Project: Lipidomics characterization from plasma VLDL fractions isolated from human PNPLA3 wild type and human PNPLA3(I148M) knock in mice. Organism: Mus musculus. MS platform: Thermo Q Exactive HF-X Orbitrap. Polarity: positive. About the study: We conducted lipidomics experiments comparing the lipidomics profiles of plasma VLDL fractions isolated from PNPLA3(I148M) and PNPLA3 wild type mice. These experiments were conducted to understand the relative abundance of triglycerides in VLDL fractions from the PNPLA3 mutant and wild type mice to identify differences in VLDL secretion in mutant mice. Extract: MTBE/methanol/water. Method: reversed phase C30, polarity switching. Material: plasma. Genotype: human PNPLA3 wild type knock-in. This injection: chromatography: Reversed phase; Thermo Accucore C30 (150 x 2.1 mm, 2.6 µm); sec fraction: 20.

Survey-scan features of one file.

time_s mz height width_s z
82 229.0682 2.1e5 6 -
82 312.1798 1.5e5 16 -
82 242.2114 1.4e5 22 -
82 267.1948 1.2e5 21 -
83 271.1878 6.0e5 6 1
83 266.2325 5.7e5 7 -
83 361.1838 3.4e5 10 -
83 235.1149 1.5e5 5 -
83 322.2588 1.2e5 14 -
84 316.2269 2.0e5 6 -
84 337.1282 1.5e5 8 -
84 378.1310 1.3e5 6 -
85 403.1862 3.6e5 8 -
85 651.2202 2.9e5 7 1
85 388.1753 1.8e5 9 -
85 305.2104 1.2e5 32 -
86 374.1960 1.3e5 8 -
87 260.2009 3.1e5 5 -
87 366.2852 1.2e5 14 -
87 453.1632 1.2e5 9 -
88 324.2744 3.5e5 8 -
88 573.1733 2.7e5 13 -
88 243.0839 2.3e5 7 -
88 303.1937 1.9e5 13 -
88 343.2951 1.8e5 6 -
88 568.2181 1.6e5 12 -
89 307.2477 3.5e5 8 -
89 249.1304 1.9e5 9 -
90 272.2582 6.0e5 11 1
90 263.2005 3.5e5 9 1
90 298.2375 3.1e5 10 1
90 285.1847 1.6e5 13 -
91 217.1624 1.3e5 8 -
91 281.2108 1.3e5 20 -
92 250.1590 2.0e5 5 -
92 200.2373 1.5e5 9 -
93 242.2842 1.2e5 14 -
94 258.1854 1.9e5 8 -
94 209.1900 1.9e5 9 -
94 250.2165 1.6e5 8 -
94 337.2347 2.8e5 12 -
96 271.1692 4.0e5 11 1
96 332.2794 1.5e5 11 -
97 258.2216 5.3e5 7 1
97 376.3057 1.2e5 9 -
98 403.3894 6.2e5 9 1
98 289.2372 3.9e5 7 1
98 268.1907 1.8e5 8 -
99 304.1903 1.9e5 7 -
99 263.1462 1.9e5 10 -
100 329.2084 1.9e5 12 -
100 289.2161 1.8e5 16 -
100 287.2004 1.7e5 20 1
100 309.1823 1.2e5 7 -
100 257.0994 1.2e5 12 -
101 264.1745 2.6e5 6 -
101 307.2265 2.1e5 11 -
102 324.2531 1.4e5 11 -
102 430.4086 1.6e5 12 -
103 233.1104 1.3e5 7 -
104 432.2212 1.8e5 10 -
104 479.2616 1.6e5 12 -
104 248.2371 1.2e5 7 -
105 429.4051 6.2e5 12 -
106 402.2272 1.5e5 10 -
107 381.1097 5.0e5 11 1
107 558.4218 3.0e5 12 1
107 602.4483 2.1e5 12 1
107 258.1488 1.7e5 7 -
107 707.2834 1.6e5 8 -
108 514.3953 4.4e5 11 1
108 387.1911 2.4e5 11 -
108 416.2063 1.9e5 9 -
108 260.2010 1.5e5 8 -
109 470.3689 5.6e5 11 1
109 417.4049 1.6e5 12 -
110 426.3425 5.7e5 10 1
111 273.2212 1.6e5 12 -
112 382.3163 5.0e5 10 1
112 309.2422 3.4e5 11 1
112 354.3001 2.0e5 11 -
112 330.1799 1.8e5 9 -
112 313.1431 1.7e5 10 -
112 365.2899 1.3e5 10 -
113 312.2296 4.3e5 9 1
113 355.2353 3.3e5 8 -
113 326.2688 3.3e5 11 1
113 211.1097 2.8e5 9 -
113 311.2091 2.6e5 9 -
113 338.2900 1.9e5 9 -
113 331.2248 1.9e5 10 -
113 294.2637 1.3e5 11 -
113 321.2635 1.3e5 13 -
114 289.1536 1.7e5 9 -
115 379.3247 1.2e5 8 -
116 455.4207 4.9e5 12 1
116 316.3209 1.6e5 23 -
118 378.3211 5.5e5 9 -
118 383.2039 2.8e5 11 1
118 708.4898 2.1e5 12 1
118 361.2219 1.2e5 11 -
120 324.2167 4.8e5 10 1
120 205.0861 2.2e5 9 -
121 664.4636 3.8e5 12 1
121 342.1675 2.6e5 8 -
121 302.3052 2.3e5 310 -
121 209.0810 2.2e5 10 -
121 265.1433 1.9e5 10 -
122 620.4372 5.4e5 12 1
122 298.2739 1.5e5 44 -
123 475.4470 2.7e5 10 1
124 577.3849 1.6e5 20 -
125 242.0347 3.4e5 50 -
125 616.4632 1.8e5 12 1
125 291.2526 1.5e5 29 -
126 228.2686 2.1e5 13 -
126 246.2217 2.0e5 6 -
127 273.1847 1.6e5 12 -
127 572.4372 2.5e5 12 1
128 444.3319 5.7e5 10 1
128 528.4110 3.6e5 12 1
128 242.2841 2.0e5 11 -
128 398.9941 1.3e5 119 -
129 484.3845 4.3e5 11 1
130 400.3058 4.5e5 10 1
131 440.3583 4.2e5 12 1
131 308.2792 2.3e5 23 -
132 258.2791 3.7e5 12 1
132 356.2789 2.5e5 10 -
132 361.2347 1.7e5 10 -
133 396.3320 3.9e5 11 1
134 290.0745 1.2e5 129 -
135 501.4627 2.2e5 13 1
135 352.3063 1.6e5 14 -
136 247.2266 1.2e5 11 -
137 264.2532 1.2e5 12 -
138 269.2087 2.6e5 11 -
139 343.3681 1.4e5 10 -
140 448.2904 1.5e5 11 -
140 420.2593 1.3e5 11 -
145 544.3401 2.2e5 11 -
145 369.3838 1.3e5 15 -
148 329.2105 2.3e5 10 1
149 634.4529 1.4e5 12 1
150 445.4364 3.1e5 11 1
151 215.2199 1.6e5 132 -
151 520.3401 5.6e5 11 1
151 341.2662 2.2e5 21 -
152 590.4267 1.7e5 14 1
153 336.3106 5.7e5 18 1
153 326.3779 1.6e5 14 -
154 482.3243 3.1e5 10 1
154 306.2636 2.7e5 10 -
154 311.2189 2.2e5 10 -
154 542.4268 2.1e5 14 -
154 586.4531 1.7e5 14 -
154 546.4003 1.7e5 14 1
154 283.2630 1.3e5 18 -
155 289.2372 2.2e5 9 -
156 502.3739 2.1e5 12 -
157 498.4001 2.7e5 17 1
159 458.3476 1.7e5 12 1
159 370.2948 1.2e5 12 -
161 338.3052 1.3e5 9 -
161 414.3211 1.2e5 12 -
162 310.2738 1.9e5 11 -
162 369.2610 1.2e5 12 -
163 315.2293 5.6e5 11 1
164 275.2369 2.9e5 10 1
164 266.2841 1.7e5 11 -
168 228.2322 4.3e5 9 1
170 284.3309 2.3e5 9 -
175 427.2453 1.2e5 12 -
178 286.3101 3.6e5 8 1
178 503.4782 2.2e5 10 1
183 619.4444 2.7e5 16 1
183 441.9998 1.4e5 272 -
185 644.4948 5.3e5 267 -
187 311.2555 2.6e5 36 -
187 601.4720 2.3e5 137 -
188 415.4259 5.0e5 12 1
188 242.2842 2.0e5 7 -
189 306.3001 1.3e5 29 -
191 312.3259 3.2e5 9 1
193 485.4678 1.4e5 7 -
197 381.3403 1.3e5 19 -
198 407.3358 1.2e5 23 -
200 360.3624 2.5e5 10 1
200 363.3102 2.4e5 15 1
200 652.4176 1.6e5 9 -
200 511.3902 1.3e5 8 -
201 286.3102 2.6e5 11 1
202 469.3137 3.2e5 11 1
202 529.3619 2.9e5 12 -
202 242.2478 2.0e5 9 -
202 527.3877 1.6e5 9 -
203 268.2998 4.6e5 8 1
203 522.3560 4.5e5 11 1
206 319.2842 2.2e5 18 -
207 292.2844 1.2e5 10 -
